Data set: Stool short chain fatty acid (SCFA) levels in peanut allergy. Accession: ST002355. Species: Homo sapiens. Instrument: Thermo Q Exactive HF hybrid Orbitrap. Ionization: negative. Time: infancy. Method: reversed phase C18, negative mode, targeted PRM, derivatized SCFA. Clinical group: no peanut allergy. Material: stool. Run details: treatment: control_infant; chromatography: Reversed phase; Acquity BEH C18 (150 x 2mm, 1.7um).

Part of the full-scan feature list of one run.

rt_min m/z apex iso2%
6.79 248.891 5.1e3 -
6.79 168.920 5.7e3 -
6.79 355.894 5.0e3 -
6.79 244.888 4.8e3 -
6.79 199.899 1.1e4 -
6.79 196.946 8.0e3 -
6.79 219.950 7.4e3 -
6.79 193.932 5.8e3 -
6.79 153.981 5.1e3 -
6.80 360.140 3.0e4 -
6.80 174.915 2.6e4 -
6.80 235.862 1.2e4 -
6.80 314.874 8.5e3 -
6.80 207.878 5.7e3 -
6.80 365.889 9.4e3 -
6.80 420.860 5.1e3 -
6.80 382.912 5.1e3 -
6.80 179.034 5.0e3 -
6.81 420.117 2.8e4 -
6.81 425.109 1.4e4 -
6.81 393.098 1.3e4 -
6.81 415.867 6.0e3 -
6.81 180.813 5.1e3 -
6.81 163.897 1.5e4 -
6.81 252.063 1.2e4 -
6.81 182.921 9.7e3 -
6.81 165.030 8.4e3 -
6.81 242.876 7.5e3 -
6.81 267.848 5.4e3 -
6.81 254.927 5.4e3 -
6.83 367.907 9.1e3 -
6.83 239.123 6.4e3 -
6.83 199.097 5.2e3 -
6.84 227.092 9.9e3 -
6.84 243.010 8.0e3 -
6.84 190.947 6.6e3 -
6.84 178.993 5.4e3 -
6.84 366.888 5.1e3 -
6.84 318.952 9.0e3 -
6.84 196.946 8.7e3 -
6.84 278.078 6.5e3 -
6.84 355.856 5.9e3 -
6.84 199.058 5.0e3 -
6.84 184.950 4.8e3 -
6.85 166.943 6.2e3 -
6.85 180.812 5.9e3 -
6.85 189.053 6.0e3 -
6.85 189.921 5.7e3 -
6.86 337.970 2.4e4 -
6.86 282.954 9.6e3 -
6.87 484.124 1.3e4 -
6.88 415.986 3.1e4 -
6.88 328.101 2.4e4 -
6.88 311.081 2.4e4 -
6.88 337.889 1.8e4 -
6.88 313.990 1.8e4 -
6.88 320.024 1.5e4 -
6.88 352.131 1.5e4 -
6.88 384.876 1.3e4 -
6.88 235.862 1.3e4 -
6.88 180.929 1.3e4 -
6.88 293.031 3.2e4 -
6.88 301.120 2.9e4 -
6.88 174.914 2.3e4 -
6.88 288.954 2.0e4 -
6.88 359.035 1.9e4 -
6.88 424.019 1.8e4 -
6.88 210.984 1.8e4 -
6.88 197.109 1.3e4 -
6.89 487.985 2.8e4 -
6.89 331.040 2.6e4 -
6.89 313.029 2.6e4 -
6.89 383.017 2.5e4 -
6.89 289.120 2.5e4 -
6.89 244.948 2.4e4 -
6.89 169.091 2.3e4 -
6.89 349.079 2.3e4 -
6.89 297.137 2.0e4 -
6.89 165.019 1.2e4 -
6.90 317.025 3.0e4 -
6.90 277.097 2.8e4 -
6.90 349.995 2.0e4 -
6.90 252.075 1.9e4 -
6.90 258.104 1.8e4 -
6.90 317.152 1.4e4 -
6.91 153.052 3.1e4 -
6.91 356.032 2.0e4 -
6.91 379.922 1.9e4 -
6.91 277.877 1.2e4 -
6.91 211.092 2.4e4 -
6.91 339.966 1.9e4 -
6.91 437.849 1.6e4 -
6.91 305.918 1.5e4 -
6.92 325.901 2.2e4 -
6.92 191.930 1.5e4 -
6.92 332.922 1.4e4 -
6.92 314.924 1.4e4 -
6.93 204.956 2.4e4 -
6.93 460.159 2.2e4 -
6.93 459.165 1.9e4 -
